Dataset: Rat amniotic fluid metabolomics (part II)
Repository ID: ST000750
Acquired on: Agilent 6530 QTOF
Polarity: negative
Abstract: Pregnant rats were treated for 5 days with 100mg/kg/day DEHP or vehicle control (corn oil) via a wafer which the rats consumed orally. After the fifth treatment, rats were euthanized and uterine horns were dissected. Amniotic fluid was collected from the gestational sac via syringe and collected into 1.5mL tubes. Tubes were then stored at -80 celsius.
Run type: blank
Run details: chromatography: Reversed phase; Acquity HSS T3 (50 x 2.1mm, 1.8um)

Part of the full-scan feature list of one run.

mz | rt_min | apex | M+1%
519.318 | 20.95 | 3.2e3 | 30
316.939 | 20.95 | 1.8e3 | -
578.309 | 20.96 | 1.6e3 | 50
293.212 | 20.99 | 6.2e3 | 17
343.995 | 20.99 | 1.9e3 | -
473.277 | 21.00 | 3.9e3 | 37
483.297 | 21.01 | 2.0e3 | 30
345.242 | 21.01 | 1.9e3 | -
279.232 | 21.03 | 3.6e3 | -
413.289 | 21.03 | 3.2e3 | 24
468.332 | 21.03 | 2.4e3 | 43
536.321 | 21.04 | 1.8e3 | 41
315.253 | 21.06 | 2.6e3 | 21
295.227 | 21.06 | 6.2e3 | 22
505.339 | 21.06 | 1.5e3 | 32
625.359 | 21.07 | 2.3e3 | 37
306.911 | 21.09 | 1.9e3 | -
297.206 | 21.10 | 3.6e3 | 25
304.913 | 21.10 | 3.4e3 | -
255.631 | 21.11 | 1.8e3 | -
331.189 | 21.11 | 3.1e3 | 20
310.930 | 21.11 | 2.5e3 | -
225.066 | 21.11 | 1.9e3 | -
269.212 | 21.12 | 4.9e3 | 22
311.219 | 21.12 | 1.7e3 | -
405.236 | 21.12 | 1.4e3 | 36
473.300 | 21.13 | 1.8e3 | -
334.902 | 21.16 | 8.3e3 | 15
332.905 | 21.16 | 6.5e3 | 17
377.242 | 21.16 | 3.0e3 | -
290.910 | 21.16 | 2.1e3 | -
313.238 | 21.16 | 1.8e3 | -
288.917 | 21.16 | 1.4e3 | -
574.328 | 21.17 | 1.5e3 | 35
584.357 | 21.18 | 9.2e3 | 29
307.189 | 21.18 | 2.5e3 | -
383.244 | 21.19 | 3.0e3 | -
351.230 | 21.19 | 2.7e3 | 29
333.207 | 21.20 | 4.3e3 | 29
293.211 | 21.21 | 2.1e3 | 22
364.227 | 21.23 | 1.7e3 | -
609.361 | 21.23 | 1.5e3 | 32
317.213 | 21.24 | 7.1e3 | 31
389.270 | 21.24 | 6.4e3 | 24
132.939 | 21.24 | 1.9e3 | -
248.961 | 21.25 | 1.8e3 | -
629.352 | 21.25 | 1.7e3 | 39
513.273 | 21.26 | 4.5e3 | 34
351.253 | 21.26 | 1.9e3 | -
395.201 | 21.26 | 1.7e3 | -
391.282 | 21.27 | 1.6e3 | -
146.928 | 21.28 | 1.6e3 | -
431.317 | 21.29 | 1.7e3 | 33
197.154 | 21.30 | 5.4e3 | 14
255.232 | 21.31 | 2.2e3 | 18
584.231 | 21.31 | 1.6e3 | -
502.271 | 21.32 | 7.9e3 | 27
580.287 | 21.32 | 4.9e3 | 24
642.262 | 21.32 | 1.8e3 | 30
584.237 | 21.32 | 1.5e3 | 42
536.299 | 21.32 | 3.1e3 | -
611.379 | 21.32 | 2.4e3 | 41
556.331 | 21.33 | 3.2e3 | 44
337.236 | 21.34 | 2.3e3 | 21
269.212 | 21.35 | 3.4e3 | 26
267.196 | 21.36 | 7.7e3 | 22
658.359 | 21.36 | 4.3e3 | 44
339.216 | 21.36 | 2.3e3 | -
455.248 | 21.37 | 7.0e3 | 34
669.276 | 21.37 | 2.5e3 | -
534.255 | 21.37 | 1.6e3 | -
315.164 | 21.38 | 4.2e3 | -
445.261 | 21.40 | 2.6e3 | -
255.631 | 21.40 | 2.5e3 | -
513.275 | 21.42 | 4.8e3 | 37
299.222 | 21.42 | 3.7e3 | -
102.952 | 21.43 | 2.8e3 | -
266.151 | 21.44 | 2.3e3 | -
643.280 | 21.44 | 2.2e3 | -
385.202 | 21.44 | 1.4e3 | -
475.325 | 21.46 | 4.6e3 | 29
269.212 | 21.47 | 6.1e3 | 17
485.313 | 21.47 | 1.8e3 | 37
293.211 | 21.48 | 6.6e3 | -
643.289 | 21.49 | 4.0e3 | 42
581.241 | 21.49 | 3.7e3 | 48
309.206 | 21.50 | 9.2e3 | 22
353.188 | 21.50 | 3.7e3 | 21
281.248 | 21.50 | 2.6e3 | 23
431.204 | 21.50 | 2.1e3 | -
420.093 | 21.50 | 2.1e3 | -
470.349 | 21.50 | 2.0e3 | -
294.218 | 21.50 | 1.6e3 | -
331.203 | 21.51 | 1.0e4 | 25
363.215 | 21.51 | 1.0e4 | 25
425.185 | 21.51 | 3.7e3 | 37
395.156 | 21.51 | 2.9e3 | -
493.175 | 21.51 | 2.1e3 | -
414.130 | 21.51 | 1.6e3 | -
455.331 | 21.51 | 1.6e3 | -
479.337 | 21.52 | 6.1e3 | 29
405.263 | 21.52 | 4.1e3 | 23
378.153 | 21.52 | 1.7e3 | -
431.313 | 21.52 | 1.6e3 | -
659.146 | 21.53 | 4.9e3 | 47
651.375 | 21.53 | 2.2e3 | 37
299.152 | 21.53 | 1.7e3 | -
319.228 | 21.54 | 6.6e3 | 26
163.897 | 21.54 | 3.2e3 | -
762.528 | 21.54 | 2.6e3 | 42
563.171 | 21.54 | 2.0e3 | -
527.194 | 21.55 | 9.3e3 | 43
102.945 | 21.55 | 2.1e3 | -
255.631 | 21.55 | 1.7e3 | -
429.299 | 21.55 | 1.6e3 | -
570.258 | 21.56 | 5.2e3 | 29
648.273 | 21.56 | 4.5e3 | 31
452.279 | 21.56 | 4.4e3 | -
914.575 | 21.56 | 3.5e3 | 57
710.244 | 21.56 | 3.1e3 | 36
119.908 | 21.56 | 2.9e3 | -
974.524 | 21.56 | 2.3e3 | 43
632.230 | 21.56 | 2.1e3 | -
638.245 | 21.56 | 1.9e3 | -
778.231 | 21.56 | 1.8e3 | -
552.291 | 21.56 | 1.7e3 | -
584.231 | 21.57 | 7.8e3 | 39
642.257 | 21.57 | 6.5e3 | 43
598.245 | 21.57 | 6.0e3 | 40
969.571 | 21.57 | 4.5e3 | -
129.936 | 21.57 | 4.1e3 | -
477.352 | 21.57 | 2.3e3 | 51
971.572 | 21.57 | 1.9e3 | -
716.261 | 21.57 | 1.4e3 | 39
283.109 | 21.57 | 7.5e3 | 19
173.926 | 21.57 | 4.6e3 | -
899.611 | 21.57 | 1.8e3 | -
764.452 | 21.58 | 2.1e3 | -
155.000 | 21.58 | 1.5e3 | -
435.310 | 21.59 | 4.5e3 | 32
474.263 | 21.59 | 2.3e3 | -
576.286 | 21.60 | 3.9e3 | 36
858.585 | 21.60 | 3.0e3 | -
424.246 | 21.60 | 2.7e3 | -
654.302 | 21.60 | 1.5e3 | -
475.295 | 21.61 | 2.6e3 | -
317.213 | 21.61 | 2.2e3 | -
459.274 | 21.62 | 6.2e3 | 32
783.579 | 21.62 | 3.1e3 | 46
778.523 | 21.62 | 2.4e3 | 45
497.312 | 21.62 | 1.5e3 | -
501.308 | 21.62 | 1.5e3 | -
427.262 | 21.62 | 6.3e3 | 32
395.175 | 21.62 | 3.3e3 | -
536.297 | 21.62 | 2.2e3 | -
455.250 | 21.62 | 2.2e3 | -
401.194 | 21.62 | 2.0e3 | -
498.264 | 21.63 | 7.3e3 | -
524.299 | 21.63 | 2.4e3 | 37
369.241 | 21.63 | 1.8e3 | -
269.211 | 21.63 | 1.6e3 | -
463.160 | 21.63 | 1.6e3 | -
804.539 | 21.64 | 2.7e3 | -
277.147 | 21.64 | 1.5e3 | -
528.285 | 21.65 | 8.9e3 | 33
145.926 | 21.65 | 2.9e3 | -
455.334 | 21.65 | 2.5e3 | -
668.272 | 21.65 | 1.5e3 | -
606.302 | 21.66 | 3.9e3 | 36
611.380 | 21.66 | 3.4e3 | 35
556.327 | 21.66 | 2.4e3 | -
323.095 | 21.66 | 1.8e3 | -
527.196 | 21.67 | 9.1e3 | -
134.893 | 21.67 | 5.5e3 | -
563.172 | 21.67 | 3.0e3 | 43
353.127 | 21.67 | 2.1e3 | -
323.222 | 21.68 | 5.1e3 | 22
531.291 | 21.68 | 1.4e3 | -
321.239 | 21.69 | 2.8e3 | -
451.302 | 21.69 | 2.5e3 | -
247.170 | 21.70 | 3.0e3 | 19
299.222 | 21.70 | 2.5e3 | -
407.276 | 21.71 | 2.3e3 | 36
783.577 | 21.72 | 5.7e3 | 55
521.244 | 21.72 | 4.2e3 | -
589.232 | 21.72 | 2.2e3 | -
480.338 | 21.72 | 1.6e3 | -
225.066 | 21.72 | 1.5e3 | -
805.555 | 21.72 | 1.5e3 | -
908.602 | 21.72 | 5.5e3 | 59
502.295 | 21.72 | 1.5e3 | -
630.303 | 21.73 | 5.2e3 | 37
211.170 | 21.73 | 4.2e3 | -
634.247 | 21.73 | 2.7e3 | 45
648.260 | 21.73 | 1.8e3 | 47
692.274 | 21.73 | 1.7e3 | -
345.236 | 21.73 | 1.6e3 | -
836.543 | 21.74 | 1.9e3 | -
932.600 | 21.75 | 3.0e3 | 53
467.301 | 21.75 | 2.4e3 | -
357.203 | 21.75 | 2.3e3 | 27
293.211 | 21.75 | 2.0e3 | -
419.155 | 21.75 | 1.8e3 | -
321.233 | 21.75 | 1.8e3 | -
318.069 | 21.76 | 7.9e3 | -
329.125 | 21.76 | 7.0e3 | 18
482.280 | 21.76 | 6.8e3 | -
387.215 | 21.76 | 4.7e3 | 25
245.175 | 21.76 | 3.6e3 | -
335.221 | 21.76 | 2.8e3 | -
860.544 | 21.76 | 2.8e3 | 48
551.299 | 21.76 | 2.0e3 | -
838.526 | 21.76 | 2.0e3 | -
644.274 | 21.76 | 1.9e3 | 52
319.084 | 21.76 | 1.8e3 | -
319.385 | 21.76 | 1.8e3 | -
314.119 | 21.76 | 1.7e3 | -
722.289 | 21.76 | 1.6e3 | -
267.157 | 21.77 | 8.6e3 | 12
654.302 | 21.77 | 7.0e3 | 42
328.099 | 21.77 | 7.0e3 | -
990.570 | 21.77 | 5.0e3 | 65
658.247 | 21.77 | 3.9e3 | 57
320.068 | 21.77 | 3.2e3 | -
672.262 | 21.77 | 3.1e3 | 47
136.892 | 21.77 | 2.3e3 | -
421.326 | 21.77 | 2.2e3 | -
550.312 | 21.77 | 2.1e3 | -
919.558 | 21.77 | 2.0e3 | 62
347.103 | 21.77 | 2.0e3 | -
309.168 | 21.77 | 1.9e3 | -
257.130 | 21.77 | 1.9e3 | -
501.300 | 21.77 | 1.8e3 | -
411.220 | 21.77 | 1.8e3 | -
335.145 | 21.77 | 1.8e3 | -
716.271 | 21.77 | 1.7e3 | 52
517.243 | 21.77 | 7.0e3 | -
485.234 | 21.77 | 3.3e3 | 31
507.220 | 21.77 | 2.6e3 | -
966.570 | 21.77 | 2.5e3 | 76
899.518 | 21.77 | 1.8e3 | 54
549.182 | 21.77 | 1.7e3 | -
239.165 | 21.78 | 5.4e3 | 25
446.228 | 21.78 | 1.9e3 | -
365.142 | 21.78 | 1.8e3 | -
546.298 | 21.78 | 1.6e3 | -
284.224 | 21.79 | 6.8e3 | -
566.252 | 21.79 | 1.9e3 | -
298.156 | 21.80 | 8.0e3 | -
516.288 | 21.80 | 3.5e3 | -
243.196 | 21.80 | 2.5e3 | -
369.256 | 21.80 | 2.2e3 | -
594.301 | 21.80 | 1.8e3 | -
333.219 | 21.81 | 4.9e3 | 21
365.231 | 21.81 | 4.3e3 | 22
285.239 | 21.81 | 3.5e3 | 18
942.571 | 21.81 | 2.4e3 | 59
235.170 | 21.82 | 3.3e3 | 21
482.343 | 21.82 | 2.4e3 | -
871.558 | 21.82 | 2.2e3 | 59
491.336 | 21.82 | 1.8e3 | 45
610.247 | 21.83 | 8.9e3 | 36
624.262 | 21.83 | 7.8e3 | 44
668.272 | 21.83 | 6.4e3 | 35
790.534 | 21.83 | 5.4e3 | -
596.275 | 21.83 | 4.9e3 | 34
674.290 | 21.83 | 4.5e3 | 32
478.297 | 21.83 | 4.2e3 | -
736.260 | 21.83 | 3.0e3 | 44
804.248 | 21.83 | 1.8e3 | 43
159.947 | 21.83 | 1.7e3 | -
664.260 | 21.84 | 1.7e3 | -
451.272 | 21.86 | 4.0e3 | -
405.265 | 21.86 | 3.3e3 | 37
943.576 | 21.86 | 2.1e3 | 61
285.244 | 21.87 | 2.4e3 | 24
503.332 | 21.87 | 1.7e3 | -
448.155 | 21.87 | 1.6e3 | -
387.216 | 21.87 | 1.1e4 | 26
357.208 | 21.87 | 5.2e3 | 30
293.211 | 21.87 | 5.0e3 | 22
301.219 | 21.87 | 3.7e3 | -
543.386 | 21.87 | 3.5e3 | -
379.244 | 21.87 | 3.4e3 | -
377.189 | 21.87 | 2.8e3 | -
419.154 | 21.87 | 2.2e3 | -
946.635 | 21.87 | 1.9e3 | 68
535.395 | 21.87 | 1.8e3 | -
585.343 | 21.88 | 5.6e3 | -
922.617 | 21.88 | 3.8e3 | 58
349.238 | 21.88 | 3.8e3 | 30
621.319 | 21.88 | 3.5e3 | 53
449.182 | 21.88 | 3.1e3 | -
749.534 | 21.88 | 2.8e3 | 61
531.364 | 21.88 | 1.7e3 | -
101.935 | 21.89 | 7.7e3 | -
465.281 | 21.89 | 7.0e3 | 35
497.294 | 21.89 | 5.4e3 | -
299.155 | 21.89 | 2.2e3 | -
347.228 | 21.89 | 2.0e3 | -
325.238 | 21.90 | 6.5e3 | -
269.212 | 21.90 | 6.3e3 | -
117.929 | 21.90 | 3.2e3 | -
559.260 | 21.90 | 1.8e3 | -
461.323 | 21.90 | 1.7e3 | -
625.272 | 21.91 | 1.8e3 | -
345.243 | 21.92 | 9.5e3 | 25
337.238 | 21.92 | 4.8e3 | -
400.250 | 21.92 | 6.4e3 | 37
622.292 | 21.93 | 4.7e3 | -
433.322 | 21.93 | 2.6e3 | -
489.341 | 21.93 | 2.4e3 | -
838.560 | 21.93 | 1.8e3 | -
830.262 | 21.93 | 1.7e3 | -
690.278 | 21.93 | 1.5e3 | -
636.261 | 21.94 | 1.1e4 | 51
694.290 | 21.94 | 7.4e3 | 44
353.213 | 21.94 | 5.6e3 | 24
431.314 | 21.94 | 5.1e3 | 31
504.311 | 21.94 | 4.9e3 | -
700.305 | 21.94 | 4.4e3 | 39
762.276 | 21.94 | 3.4e3 | 44
950.648 | 21.94 | 3.2e3 | 65
521.347 | 21.94 | 2.1e3 | -
684.261 | 21.94 | 2.0e3 | -
619.290 | 21.94 | 1.9e3 | -
463.325 | 21.94 | 1.7e3 | -
712.262 | 21.94 | 1.4e3 | 36
129.937 | 21.95 | 4.2e3 | -
505.336 | 21.95 | 1.9e3 | -
159.946 | 21.95 | 1.9e3 | -
395.279 | 21.95 | 1.6e3 | -
995.611 | 21.96 | 6.0e3 | 66
173.926 | 21.96 | 4.8e3 | -
317.213 | 21.97 | 7.0e3 | 22
583.326 | 21.97 | 2.3e3 | -
576.204 | 21.97 | 2.0e3 | 44
384.230 | 21.97 | 1.8e3 | -
115.955 | 21.97 | 1.6e3 | -
656.314 | 21.97 | 8.0e3 | 42
674.275 | 21.97 | 4.2e3 | 49
660.262 | 21.97 | 4.1e3 | 38
544.269 | 21.97 | 3.8e3 | -
507.330 | 21.97 | 3.6e3 | -
957.595 | 21.97 | 3.0e3 | 60
598.249 | 21.97 | 2.8e3 | -
718.285 | 21.97 | 2.7e3 | 42
508.318 | 21.97 | 1.9e3 | -
326.242 | 21.97 | 1.8e3 | -
466.297 | 21.97 | 1.8e3 | -
594.302 | 21.98 | 5.9e3 | 30
249.185 | 21.98 | 3.6e3 | -
602.301 | 21.98 | 3.4e3 | 33
724.295 | 21.98 | 2.1e3 | 30
646.285 | 21.98 | 1.7e3 | -
361.238 | 21.98 | 1.7e3 | -
584.301 | 21.98 | 1.6e3 | -
568.269 | 21.99 | 4.8e3 | -
981.600 | 21.99 | 3.0e3 | 57
438.264 | 21.99 | 1.7e3 | -
584.292 | 21.99 | 1.6e3 | -
343.229 | 22.00 | 5.3e3 | 26
381.259 | 22.00 | 4.3e3 | -
380.260 | 22.00 | 3.4e3 | -
600.208 | 22.00 | 3.2e3 | -
498.323 | 22.00 | 2.2e3 | -
630.242 | 22.00 | 1.5e3 | -
592.268 | 22.01 | 2.5e3 | 36
102.937 | 22.01 | 2.4e3 | -
368.247 | 22.01 | 1.5e3 | -
479.336 | 22.02 | 5.0e3 | 34
552.330 | 22.02 | 4.7e3 | 44
433.297 | 22.02 | 3.3e3 | 30
118.927 | 22.02 | 1.6e3 | -
483.366 | 22.02 | 5.5e3 | 34
128.950 | 22.02 | 3.9e3 | -
407.282 | 22.02 | 3.2e3 | 37
507.358 | 22.02 | 2.1e3 | -
114.934 | 22.02 | 1.8e3 | -
134.893 | 22.03 | 5.4e3 | -
98.939 | 22.03 | 3.7e3 | -
333.220 | 22.03 | 3.0e3 | -
361.240 | 22.03 | 2.0e3 | 24
497.339 | 22.03 | 1.7e3 | -
423.135 | 22.03 | 1.7e3 | -
325.112 | 22.04 | 4.9e3 | 37
405.264 | 22.04 | 3.4e3 | 22
409.293 | 22.04 | 3.2e3 | 26
344.085 | 22.04 | 3.0e3 | -
365.237 | 22.04 | 2.4e3 | -
369.245 | 22.04 | 2.4e3 | -
385.242 | 22.04 | 2.0e3 | -
311.251 | 22.04 | 1.4e3 | -
354.114 | 22.05 | 5.8e3 | -
622.291 | 22.05 | 4.0e3 | -
700.306 | 22.05 | 3.9e3 | -
269.212 | 22.05 | 3.4e3 | -
882.585 | 22.05 | 2.8e3 | -
694.290 | 22.06 | 6.5e3 | 40
373.118 | 22.06 | 3.0e3 | -
